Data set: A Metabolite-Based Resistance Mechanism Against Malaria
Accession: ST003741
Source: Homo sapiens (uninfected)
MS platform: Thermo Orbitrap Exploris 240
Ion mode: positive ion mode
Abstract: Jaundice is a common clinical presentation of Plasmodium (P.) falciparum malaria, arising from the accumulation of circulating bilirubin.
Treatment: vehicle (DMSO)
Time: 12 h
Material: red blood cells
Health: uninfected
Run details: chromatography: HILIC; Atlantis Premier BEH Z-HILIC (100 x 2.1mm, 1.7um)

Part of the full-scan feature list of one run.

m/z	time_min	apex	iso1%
111.055	4.87	5.8e4	-
187.126	4.87	5.5e4	-
341.243	4.87	4.8e4	-
166.082	4.90	1.3e5	-
100.112	4.91	7.7e4	-
196.094	4.91	5.3e4	-
174.110	4.91	4.9e4	-
387.084	4.91	4.7e4	-
83.060	4.93	4.7e5	-
79.021	4.93	4.0e5	-
87.092	4.93	3.8e5	-
131.081	4.93	3.8e5	-
101.071	4.93	3.5e5	-
126.102	4.93	2.2e5	-
110.071	4.93	2.1e5	-
140.082	4.93	1.9e5	-
113.071	4.93	1.3e5	-
129.066	4.93	1.2e5	-
99.055	4.93	1.1e5	-
70.065	4.93	9.5e4	-
115.086	4.93	8.0e4	-
95.060	4.93	6.0e4	-
92.110	4.94	2.0e5	-
195.122	4.96	3.9e5	-
137.071	4.96	3.3e5	-
171.103	4.96	3.1e5	-
781.254	4.96	3.1e5	58
173.109	4.96	2.8e5	-
787.274	4.96	1.6e5	47
149.059	4.96	1.5e5	-
452.394	4.96	1.1e5	15
168.068	4.96	1.1e5	-
495.342	4.96	8.6e4	48
336.169	4.96	7.4e4	-
190.086	4.96	6.3e4	-
190.143	4.96	5.8e4	-
155.080	4.96	5.3e4	-
260.106	4.96	5.1e4	-
103.054	4.96	4.9e4	-
325.248	4.96	4.9e4	-
288.253	4.96	4.9e4	-
100.112	4.98	9.0e4	-
167.083	4.98	7.5e4	-
620.165	4.98	6.9e4	-
198.160	4.98	4.9e4	-
224.128	4.99	1.2e5	-
131.049	4.99	7.9e4	-
210.049	4.99	7.4e4	-
204.085	5.01	1.6e5	-
101.071	5.02	3.6e5	-
85.028	5.02	1.9e5	-
142.097	5.02	4.7e4	-
123.055	5.04	2.0e5	-
90.055	5.04	1.9e5	-
107.089	5.04	5.2e4	-
182.129	5.05	6.3e4	-
102.090	5.05	4.7e4	-
747.270	5.07	4.9e5	-
76.039	5.07	3.9e5	-
85.028	5.07	2.6e5	-
407.238	5.07	2.0e5	-
145.049	5.07	1.8e5	-
461.358	5.07	1.7e5	-
85.028	5.07	1.6e5	-
619.162	5.07	1.5e5	-
243.170	5.07	1.4e5	-
680.478	5.07	1.1e5	53
819.291	5.07	5.7e4	-
657.202	5.07	5.3e4	-
298.273	5.07	5.3e4	-
87.100	5.10	2.6e5	-
85.027	5.10	1.1e5	-
336.310	5.10	9.2e4	-
226.105	5.10	7.3e4	-
341.098	5.10	6.9e4	-
447.202	5.10	6.8e4	-
102.091	5.10	5.2e4	-
212.106	5.10	5.0e4	-
158.117	5.11	3.9e5	-
144.957	5.11	5.4e4	-
132.122	5.11	5.0e4	-
132.098	5.13	3.2e5	-
87.100	5.13	3.1e5	-
133.099	5.13	1.6e5	-
162.112	5.13	6.6e4	-
92.110	5.14	4.8e5	-
85.028	5.14	2.7e5	-
748.273	5.14	2.3e5	36
100.112	5.14	9.2e4	-
134.108	5.14	8.8e4	-
204.142	5.14	8.4e4	-
84.081	5.16	9.5e4	-
173.128	5.16	7.8e4	-
204.132	5.18	4.1e5	-
85.076	5.18	3.0e5	-
132.107	5.18	1.1e5	-
204.164	5.18	1.0e5	-
204.084	5.18	9.3e4	-
408.241	5.18	6.7e4	-
204.200	5.18	5.6e4	-
